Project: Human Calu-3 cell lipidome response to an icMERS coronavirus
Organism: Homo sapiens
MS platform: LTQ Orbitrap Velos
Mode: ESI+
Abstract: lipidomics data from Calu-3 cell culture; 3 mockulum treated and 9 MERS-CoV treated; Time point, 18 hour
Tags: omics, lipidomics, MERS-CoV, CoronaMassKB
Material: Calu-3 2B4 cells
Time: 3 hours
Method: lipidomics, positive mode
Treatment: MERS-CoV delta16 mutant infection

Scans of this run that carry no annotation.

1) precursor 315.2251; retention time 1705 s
strong (>30%): 117.0308 297.3212
medium (5-30%): 145.1801 187.2263 189.2271 203.2614 213.2090 217.2505 231.2101 243.2733 255.2673 269.3043 274.1346 287.1919 298.1326
weak (<5%): 181.1375 273.2311

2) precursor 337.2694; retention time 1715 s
strong (>30%): 337.2704
weak (<5%): 95.0849 97.1010 109.1002 111.1173 123.1163 125.0135 137.1325 150.1236 151.1483 264.2393 276.7245 281.2659 301.2879 307.2790 314.2054 319.2496 319.2967

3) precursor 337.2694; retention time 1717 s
strong (>30%): 307.2962 319.3080
medium (5-30%): 97.0719 123.1361 151.1026 165.1971 207.1172 223.1609 225.1440 235.1397 249.2097 267.2014 277.1430 281.2799 283.2588 291.2023 295.1986 301.2182

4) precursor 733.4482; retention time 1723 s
strong (>30%): 183.9468 675.3929 715.6363 716.4465
medium (5-30%): 184.9630 477.2747 591.1279 614.0829 635.5824 648.5065 649.2208 673.4477 674.7698 676.2943 684.1827 689.2684 698.4675 703.7143

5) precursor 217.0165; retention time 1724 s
strong (>30%): 154.9909 157.0812 172.9935 199.1363
medium (5-30%): 114.0537 115.0584 158.0547 159.1079 175.1721 175.9433 189.1755
weak (<5%): 110.9823 121.1303 129.0315 174.2237

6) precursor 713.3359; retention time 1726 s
strong (>30%): 653.3546 655.3483
medium (5-30%): 370.2831 371.3361 628.4526 654.4368 695.5147 696.6761
weak (<5%): 369.2107 483.5729

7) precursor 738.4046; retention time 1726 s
strong (>30%): 213.1243 548.2708 738.4058
medium (5-30%): 135.0801 191.1426
weak (<5%): 149.0955

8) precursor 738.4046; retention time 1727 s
strong (>30%): 548.2870
medium (5-30%): 213.0622 549.2765
weak (<5%): 530.3447 532.3510 720.4456

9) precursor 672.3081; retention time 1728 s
strong (>30%): 654.7158 655.4491
medium (5-30%): 531.3562 587.1108 588.0231 612.6122 613.5351 614.3879 616.3114 624.6337 637.4127
weak (<5%): 574.6808 663.1184

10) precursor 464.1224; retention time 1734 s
strong (>30%): 445.3553 446.3880 447.2359
medium (5-30%): 182.1677 193.1062 199.0879 305.1365 372.2089 375.4148 403.4877 404.2951 405.1777 406.4144 420.1730 428.3878
weak (<5%): 319.2661 408.3495 418.4440

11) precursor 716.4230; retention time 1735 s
strong (>30%): 207.1031 410.1846 548.3334 660.3708
medium (5-30%): 191.0814 285.2399 508.3110 511.2146 547.4266 604.4150 631.2393 658.6790 697.8923 698.7774 699.6556
weak (<5%): 179.2201 184.0498

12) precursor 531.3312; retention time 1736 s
strong (>30%): 410.4190 473.2924 513.5398
medium (5-30%): 122.0601 361.3998 431.3983 433.1673 443.4846 446.2636 471.3604 472.4418 474.2695 475.3093 489.1911 495.6519 496.4685 514.5157 522.8453

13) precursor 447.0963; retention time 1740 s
strong (>30%): 141.0863 289.1229 429.2358 431.1707
medium (5-30%): 85.0704 99.0911 148.9445 223.0410 307.1906 335.1509 387.1012 389.2527 391.1089 405.2297 428.4503 430.2701
weak (<5%): 329.3871 438.3655

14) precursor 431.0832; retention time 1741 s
strong (>30%): 343.0269
medium (5-30%): 341.0293 342.0481 361.0082
weak (<5%): 311.2965 415.0706

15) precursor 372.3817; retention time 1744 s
strong (>30%): 296.3070 300.3143 354.3372
medium (5-30%): 102.0279 283.2766 297.3024 301.2781 311.2459 312.1247 328.9630 330.0600 355.3061 356.1343
weak (<5%): 326.2536 337.2838

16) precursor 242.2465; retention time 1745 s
strong (>30%): 182.0601 183.0994 184.0823 224.1215 225.1630
medium (5-30%): 82.0556 88.1209 139.1806 155.1681 158.0194 165.0354 168.2173 180.1036 185.0811 200.1489 202.0368 206.2556 226.0635

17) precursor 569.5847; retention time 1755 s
strong (>30%): 284.2938 285.2971 286.3001
medium (5-30%): 128.9528

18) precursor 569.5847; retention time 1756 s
strong (>30%): 284.3254 285.3094 286.2942

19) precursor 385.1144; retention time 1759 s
strong (>30%): 163.0601 281.0503
medium (5-30%): 147.0653 149.0445 181.0707 297.0451 299.0607
weak (<5%): 237.0786

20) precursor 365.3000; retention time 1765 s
strong (>30%): 347.2906
medium (5-30%): 109.0575 123.0348 229.1583 253.1857 277.1747 297.2211 305.1920 307.1945 319.3484 329.2988 348.2327
weak (<5%): 110.9772 136.9964 283.3264

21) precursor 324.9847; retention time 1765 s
strong (>30%): 324.9857
weak (<5%): 265.9880 309.9619

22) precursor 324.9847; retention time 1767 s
strong (>30%): 307.3086
medium (5-30%): 137.1295 151.1321 170.2108 193.1444 211.1409 233.2554 247.2528 251.2227 265.2612 266.2621 267.2822 283.2453 289.2886 297.2666 306.3742
weak (<5%): 165.1434 279.3401

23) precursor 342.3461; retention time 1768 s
strong (>30%): 282.3147 324.3252 325.9861 326.9830
medium (5-30%): 128.9537 300.3259
weak (<5%): 217.1188 309.6714

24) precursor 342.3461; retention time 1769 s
strong (>30%): 324.3403
medium (5-30%): 282.2688 300.2990 306.3794 325.2312 326.0207 327.0885

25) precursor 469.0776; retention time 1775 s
strong (>30%): 409.4033 450.4371 451.4106
medium (5-30%): 253.2353 297.2295 313.3192 337.2981 385.1172 386.3167 387.3441 405.9565 411.4421 413.0367 423.3540 433.4380 437.4202 452.5015 460.2102

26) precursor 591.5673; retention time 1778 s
strong (>30%): 306.2586 307.2466 308.2417 573.4778
medium (5-30%): 506.1186 507.0844 510.0812 518.4006 529.3752 531.2498 547.6251 555.5160 574.4896 575.4064
weak (<5%): 184.0734 509.2726 515.5983 533.3585

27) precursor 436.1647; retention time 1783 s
strong (>30%): 237.0785 238.0795 239.0752
medium (5-30%): 123.1162 128.9530 163.0601
weak (<5%): 125.0003 184.0751

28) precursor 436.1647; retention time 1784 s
strong (>30%): 387.1081
medium (5-30%): 237.0178 238.0044 239.0221 417.3200 418.5058 419.2901

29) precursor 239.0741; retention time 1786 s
strong (>30%): 221.1257
medium (5-30%): 89.0841 97.0808 123.1415 124.0677 133.0589 137.0859 138.1095 177.1064 179.0829 181.1531 182.1624 193.2059 196.1661 197.0321 203.1757 220.1960 222.1590

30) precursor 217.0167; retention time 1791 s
strong (>30%): 155.1147 156.9923 173.0616 199.0587
medium (5-30%): 147.1674 158.0383 175.2103 176.0145
weak (<5%): 121.1128 161.0881

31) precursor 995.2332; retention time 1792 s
strong (>30%): 639.4031 910.6735 935.8029 951.5220 953.4868 977.7693
medium (5-30%): 256.2540 511.2242 599.5447 666.0853 713.0184 755.6561 848.9489 888.2785 932.5491 936.7084 958.7738 978.8990

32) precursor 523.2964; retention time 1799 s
strong (>30%): 325.2055 401.2374
medium (5-30%): 116.9800 193.0500 221.1033 309.1650 505.4240
weak (<5%): 297.1903

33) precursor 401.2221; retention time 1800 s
strong (>30%): 345.1769 383.3431
medium (5-30%): 301.2327 311.3557 312.3550 341.2184 346.2499 365.3238 384.3165
weak (<5%): 193.1130 343.2268 371.4294

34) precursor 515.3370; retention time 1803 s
strong (>30%): 459.3489 497.4076 498.3814
medium (5-30%): 311.2061 375.2324 383.1481 395.1937 417.4103 430.1438 431.2880 437.4753 441.3222 455.3606 457.1990 458.3689 469.5347 496.4901 507.5170

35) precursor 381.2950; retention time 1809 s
strong (>30%): 363.2995
medium (5-30%): 123.1003 151.1390 267.2739 321.2285 323.2251 325.3112 335.2686 345.2815 364.2738
weak (<5%): 165.1691 239.1840 251.2770 265.2947 353.3651

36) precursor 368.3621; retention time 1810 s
strong (>30%): 324.2889 340.3753 350.3925
medium (5-30%): 281.0843 286.9831 301.2834 308.2886 309.1460 311.0714 319.2888 326.3758 327.2224 351.3370
weak (<5%): 284.0587 336.3450

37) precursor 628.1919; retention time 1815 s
strong (>30%): 371.0929 445.0574 593.1049
medium (5-30%): 223.0316 341.4192 342.3206 354.9598 388.9984 542.9570 568.4293 569.4731 583.4433 592.3530 609.5900 610.6318 611.4969
weak (<5%): 297.1215 587.0169

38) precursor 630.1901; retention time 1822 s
strong (>30%): 223.0581 371.0588 372.0193 373.0992 447.1951 595.1869 611.6103 612.6039
medium (5-30%): 224.0848 225.0870 341.3718 357.1068 446.1630 545.2004 569.5989 570.4391 571.5575 613.5134

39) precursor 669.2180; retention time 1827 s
strong (>30%): 475.0045 584.1705 609.2483 611.2531 611.9860 651.3989 652.4276
medium (5-30%): 295.3102 545.4975 550.3904 553.3145 571.7265 587.2177 601.0986 613.3619 625.1270 633.6084 638.0059

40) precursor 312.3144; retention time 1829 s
strong (>30%): 276.2917 277.2965 294.3282 295.2940
medium (5-30%): 275.3029
weak (<5%): 295.9456

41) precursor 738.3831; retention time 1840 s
strong (>30%): 548.2441 695.3987
medium (5-30%): 549.2904 694.5908 720.2546
weak (<5%): 721.2359

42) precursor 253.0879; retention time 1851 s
strong (>30%): 59.0276 193.0354 195.0424 211.0343 235.1694
medium (5-30%): 123.1062 138.1409 141.1336 151.1985 169.1220 177.0489 181.1872 196.2102 197.0831 207.2303 217.1847 236.1548
weak (<5%): 178.1663

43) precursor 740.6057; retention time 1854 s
strong (>30%): 681.5011 722.5961 723.4692 740.6058
medium (5-30%): 382.1669 434.0667 455.1386 485.2383 549.4144 550.2757 591.0079 654.8623 656.1389 659.6277 680.5759 682.4108 697.5458 704.5132

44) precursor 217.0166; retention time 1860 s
strong (>30%): 154.9456 157.0669 173.0666 199.1141
medium (5-30%): 111.1094 115.1235 128.9524 161.0137 175.0838 175.9429 200.1187
weak (<5%): 95.1215

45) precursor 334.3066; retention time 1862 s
strong (>30%): 299.2735 316.2007 317.2223
medium (5-30%): 151.0437 165.0637 191.1427 193.0699 196.0710 219.8408 224.1326 234.0512 250.1346 274.2160 275.2097 276.1749 278.2357 288.1348 292.0929

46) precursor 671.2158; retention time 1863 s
strong (>30%): 573.6047 611.5828 612.8860 653.6251
medium (5-30%): 286.2865 351.6795 357.1101 387.4338 415.3744 469.4224 540.6657 586.5033 595.5111 597.5337 604.3884 628.4277 652.9225 654.5879

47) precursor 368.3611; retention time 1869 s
strong (>30%): 106.0856 109.1005 134.0920 206.9776 225.1719 241.8693 268.2997 313.0342 324.3234 327.0735 340.3569 350.3411 358.3033

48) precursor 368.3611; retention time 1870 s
strong (>30%): 324.3012 350.2975
medium (5-30%): 281.0550 307.2410 308.2140 309.3643 310.3174 326.2557 327.1790 351.2476
weak (<5%): 323.3288 332.2215

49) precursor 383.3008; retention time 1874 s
strong (>30%): 383.3001
weak (<5%): 98.0165 127.1433 146.8582 294.1822 311.3686 323.2203 323.9643 340.0302 354.3719 355.3748

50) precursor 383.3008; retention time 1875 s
strong (>30%): 323.2104 354.3797 355.3862 365.2481
medium (5-30%): 183.1344 251.1775 285.2777 295.1949 309.1574 317.3564 321.2961 324.2283 325.2938 327.1972 341.2732 347.1169 366.3150
weak (<5%): 123.0526

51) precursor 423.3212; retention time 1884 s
strong (>30%): 382.2465 405.3432 423.3252
medium (5-30%): 335.3165 349.3428 361.3226 363.2922 365.2479 377.3826 379.0212 381.3243 387.3268 404.3444 406.2479 414.7269
weak (<5%): 367.3278

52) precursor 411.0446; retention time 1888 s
strong (>30%): 216.9861 329.2665
medium (5-30%): 351.2350 392.4571 393.3474

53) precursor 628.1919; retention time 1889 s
strong (>30%): 341.3532 344.1438 371.0986 445.1187 569.3962 609.5097 610.5005 611.5226
medium (5-30%): 342.3813 355.2350 468.5019 543.0042 556.4716 568.4734 570.4166 585.9521 593.2758 618.9354

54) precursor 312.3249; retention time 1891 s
strong (>30%): 277.2603 294.1906 295.2442
medium (5-30%): 276.2396
weak (<5%): 102.0875 252.0994 253.2350 284.3157

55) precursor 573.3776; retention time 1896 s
strong (>30%): 513.2559 515.3162 554.9166 555.6605 556.6100
medium (5-30%): 239.1120 253.1867 267.0751 288.9034 379.3854 485.4962 488.3291 497.5108 514.2574 528.2971 529.4149 537.4738 538.5022

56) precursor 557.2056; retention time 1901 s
strong (>30%): 540.0264
medium (5-30%): 183.0436 339.9685 357.4426 538.5438

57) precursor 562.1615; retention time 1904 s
strong (>30%): 361.2837
medium (5-30%): 104.1066 274.2154 296.9498 334.2343 362.2880 379.2955 421.3606 502.3295

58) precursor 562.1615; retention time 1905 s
strong (>30%): 361.2551 544.3727
medium (5-30%): 334.2650 362.3661 421.4112 501.3808 502.3367 504.3249 516.4302 517.4346 543.4240 545.2078
weak (<5%): 270.2312 484.8766 500.4935 503.3961 527.3210 551.1425

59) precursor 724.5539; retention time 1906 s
strong (>30%): 199.1157 227.1556 666.5573 724.5549
medium (5-30%): 255.2002 361.1333 364.3721 600.6846 626.7332 627.6758 665.5214 706.7161 707.5430
weak (<5%): 228.2598 359.3648

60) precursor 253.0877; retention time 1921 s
strong (>30%): 193.0525 194.9874 211.0094 235.1518
medium (5-30%): 59.0203 123.1367 135.0785 138.1351 168.9365 175.0086 177.0197 189.1865 196.1320 197.1987 207.1512 217.2325 236.2279
weak (<5%): 225.1711

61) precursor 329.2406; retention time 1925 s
strong (>30%): 251.0558 253.0647 255.2138 298.3589 311.2049
medium (5-30%): 123.0281 174.9511 177.0640 181.0754 183.0679 197.1130 209.0885 229.1945 257.2361 259.1516 269.1145 299.3171 312.3174

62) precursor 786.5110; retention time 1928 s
strong (>30%): 184.0155 433.4813 601.6098 768.7291 769.6758
medium (5-30%): 480.2499 502.3105 646.7268 685.4749 686.5683 701.2742 702.0458 726.7333 727.5448 728.4780 729.4861 751.5665 767.8751

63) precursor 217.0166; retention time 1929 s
strong (>30%): 155.0953 157.0312 173.1445 199.1571
medium (5-30%): 111.0514 156.1780 158.0714 161.1220 175.1116 176.0250 198.0270
weak (<5%): 171.2162

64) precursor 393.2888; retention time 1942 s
strong (>30%): 148.9432 149.9088 150.9254 280.0872 281.0971 375.2813
medium (5-30%): 71.0426 113.0172 114.0120 166.9064 167.9528 168.9297 261.9403 263.1092 279.0264 335.2590 351.4108 376.3550

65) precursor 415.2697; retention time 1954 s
strong (>30%): 301.1401 302.1435 415.2710
medium (5-30%): 171.0048 172.0082 189.0154 190.0186 303.1460

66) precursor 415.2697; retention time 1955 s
strong (>30%): 301.1694 302.1707
medium (5-30%): 303.1537

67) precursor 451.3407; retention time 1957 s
strong (>30%): 433.3671 434.4951
medium (5-30%): 154.9945 244.9933 277.1633 321.2389 329.3242 353.4198 369.3158 378.3945 391.3174 393.3975 395.1940 405.4090 406.9807 415.4464 443.2215
weak (<5%): 375.3928

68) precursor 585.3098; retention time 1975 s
strong (>30%): 195.0789 527.3318 567.5339
medium (5-30%): 413.4107 445.4481 467.3234 481.4741 495.4857 499.4104 500.2448 524.7686 525.4827 526.3242 541.0061 555.7920 566.6182 568.5254 576.8578

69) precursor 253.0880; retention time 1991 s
strong (>30%): 193.0906 195.0603 211.0471 235.1682
medium (5-30%): 123.0756 137.0838 138.1139 165.1395 169.0352 175.1003 178.0912 179.1797 196.1434 197.0929 207.2367 209.2605 217.1830 236.2518

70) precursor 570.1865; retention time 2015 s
strong (>30%): 373.1277 521.1298
medium (5-30%): 371.1946 372.1776 509.4219 551.5563 552.4894 553.4691

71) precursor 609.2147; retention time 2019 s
strong (>30%): 355.1252 549.5428 551.6494 590.8511 591.6628 592.5065
medium (5-30%): 184.1489 350.2700 524.0941 524.9493 535.5436 537.2300 547.9827 548.9027 553.4443 564.5296 566.7757 573.7056

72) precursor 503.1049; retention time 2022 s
strong (>30%): 147.0653 149.0445 281.0503 299.0609 326.9648 348.3613 415.0356
medium (5-30%): 167.0551 221.0840 341.0168 344.9751 349.3648 359.0271
weak (<5%): 128.9534 239.0944

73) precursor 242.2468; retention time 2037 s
strong (>30%): 184.1535 224.2406 225.1364
medium (5-30%): 126.0628 128.0259 142.1192 158.0908 168.0153 182.0647 183.0125 186.7757 200.1697 200.9904 201.7961 206.2077 207.1782
weak (<5%): 130.0643 174.8866

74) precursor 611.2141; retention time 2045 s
strong (>30%): 355.1106 356.1761 593.6034 594.5878
medium (5-30%): 221.1590 357.1710 361.4162 415.7321 479.4932 483.3571 526.2610 551.3135 553.7627 567.4924 572.5980 575.4996 584.9778 592.6254
